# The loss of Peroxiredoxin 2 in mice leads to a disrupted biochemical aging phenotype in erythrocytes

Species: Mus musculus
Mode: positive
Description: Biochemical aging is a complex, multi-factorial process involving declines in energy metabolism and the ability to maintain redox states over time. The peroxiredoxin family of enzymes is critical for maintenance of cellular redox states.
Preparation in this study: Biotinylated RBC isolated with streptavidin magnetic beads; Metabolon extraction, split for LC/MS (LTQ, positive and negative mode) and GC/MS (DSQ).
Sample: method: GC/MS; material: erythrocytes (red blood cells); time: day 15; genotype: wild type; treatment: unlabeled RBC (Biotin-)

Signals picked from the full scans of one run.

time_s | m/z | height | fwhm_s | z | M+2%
994 | 340.3 | 1.3e5 | 4 | - | -
994 | 489.2 | 6.2e4 | 1 | - | -
994 | 135.2 | 8.7e4 | 4 | - | -
994 | 78.3 | 6.3e4 | 1 | - | -
995 | 248.6 | 7.3e4 | 2 | - | -
995 | 268.3 | 6.0e4 | 4 | - | -
995 | 269.1 | 6.2e4 | 2 | - | -
995 | 280.2 | 1.2e5 | 2 | - | -
995 | 354.3 | 7.2e4 | 1 | - | -
995 | 131.9 | 6.9e4 | 2 | - | -
996 | 146.2 | 1.1e5 | 3 | - | -
996 | 222.2 | 7.6e4 | 1 | - | -
996 | 72.2 | 1.7e5 | 2 | - | -
996 | 134.9 | 7.8e4 | 4 | - | -
996 | 279.8 | 8.0e4 | 2 | - | -
996 | 429.3 | 1.4e5 | 2 | - | -
997 | 133.0 | 2.5e5 | 11 | - | -
997 | 205.5 | 1.7e5 | 4 | - | -
997 | 131.1 | 7.9e4 | 2 | - | -
997 | 339.0 | 6.4e4 | 4 | - | -
997 | 210.2 | 7.6e4 | 2 | - | -
997 | 190.1 | 7.1e4 | 3 | - | -
997 | 204.6 | 8.5e4 | 3 | - | -
997 | 327.4 | 8.5e4 | 3 | - | -
997 | 96.9 | 1.0e5 | 1 | - | -
997 | 134.0 | 6.7e4 | 2 | - | -
998 | 206.1 | 2.2e5 | 4 | - | -
998 | 325.0 | 2.1e5 | 1 | - | -
998 | 191.9 | 1.1e5 | 3 | - | -
998 | 251.1 | 9.2e4 | 7 | - | -
998 | 96.3 | 1.2e5 | 1 | - | -
998 | 149.1 | 1.1e5 | 1 | - | -
998 | 194.0 | 6.4e4 | 2 | - | -
998 | 118.3 | 6.5e4 | 1 | - | -
998 | 163.0 | 6.0e4 | 2 | - | -
999 | 203.1 | 7.3e4 | 1 | - | -
999 | 72.0 | 1.1e5 | 2 | - | -
999 | 59.1 | 8.3e4 | 7 | - | -
1000 | 283.1 | 1.7e5 | 12 | - | -
1000 | 132.7 | 1.1e5 | 2 | - | -
1000 | 177.0 | 1.0e5 | 3 | - | -
1000 | 430.9 | 7.2e4 | 2 | - | -
1000 | 148.1 | 1.4e5 | 14 | - | -
1000 | 145.1 | 7.9e4 | 2 | - | -
1000 | 285.3 | 6.8e4 | 1 | - | -
1000 | 146.3 | 1.2e5 | 2 | - | -
1000 | 220.6 | 6.3e4 | 3 | - | -
1000 | 131.0 | 8.1e4 | 3 | - | -
1001 | 96.7 | 1.1e5 | 2 | - | -
1001 | 312.2 | 7.3e4 | 1 | - | -
1001 | 327.7 | 7.2e4 | 3 | - | -
1001 | 249.1 | 7.9e4 | 5 | - | -
1001 | 344.3 | 6.2e4 | 1 | - | -
1002 | 205.1 | 1.2e5 | 4 | - | -
1002 | 179.0 | 8.0e4 | 3 | - | -
1002 | 72.4 | 2.7e5 | 5 | - | -
1002 | 145.5 | 6.0e4 | 2 | - | -
1002 | 97.2 | 6.9e4 | 2 | - | -
1002 | 203.9 | 6.1e4 | 3 | - | -
1002 | 135.1 | 8.9e4 | 3 | - | -
1002 | 132.3 | 7.7e4 | 3 | - | -
1002 | 95.4 | 6.1e4 | 1 | - | -
1002 | 430.2 | 8.6e4 | 3 | - | -
1002 | 119.0 | 8.0e4 | 12 | - | -
1002 | 414.9 | 7.5e4 | 1 | - | -
1002 | 204.7 | 7.5e4 | 4 | - | -
1003 | 96.7 | 8.4e4 | 4 | - | -
1003 | 339.0 | 7.5e4 | 2 | - | -
1003 | 248.8 | 6.6e4 | 2 | - | -
1004 | 401.0 | 8.3e4 | 4 | - | -
1004 | 176.6 | 7.1e4 | 1 | - | -
1004 | 267.1 | 2.1e5 | 6 | - | -
1005 | 279.6 | 7.3e4 | 2 | - | -
1005 | 163.0 | 6.5e4 | 2 | - | -
1005 | 146.5 | 1.1e5 | 3 | - | -
1005 | 72.0 | 1.1e5 | 1 | - | -
1005 | 269.5 | 6.0e4 | 3 | - | -
1005 | 279.2 | 6.3e4 | 4 | - | -
1005 | 340.7 | 2.3e5 | 2 | - | -
1005 | 205.0 | 1.1e5 | 2 | - | -
1005 | 327.3 | 7.7e4 | 2 | - | -
1005 | 78.1 | 6.8e4 | 3 | - | -
1005 | 178.3 | 6.1e4 | 2 | - | -
1005 | 296.1 | 6.1e4 | 1 | - | -
1006 | 205.6 | 1.6e5 | 5 | - | -
1006 | 356.1 | 6.8e4 | 2 | - | -
1006 | 221.2 | 1.7e5 | 9 | - | -
1006 | 203.6 | 8.6e4 | 3 | - | -
1006 | 119.1 | 7.1e4 | 2 | - | -
1006 | 190.5 | 1.3e5 | 3 | - | -
1007 | 283.4 | 1.0e5 | 3 | - | -
1007 | 338.8 | 6.9e4 | 4 | - | -
1007 | 117.1 | 6.5e4 | 5 | - | -
1007 | 146.1 | 6.0e4 | 2 | - | -
1007 | 133.9 | 6.3e4 | 5 | - | -
1007 | 204.7 | 1.3e5 | 4 | - | -
1008 | 190.2 | 8.3e4 | 2 | - | -
1008 | 164.9 | 7.5e4 | 1 | - | -
1008 | 132.7 | 1.5e5 | 2 | - | -
1008 | 97.4 | 6.6e4 | 1 | - | -
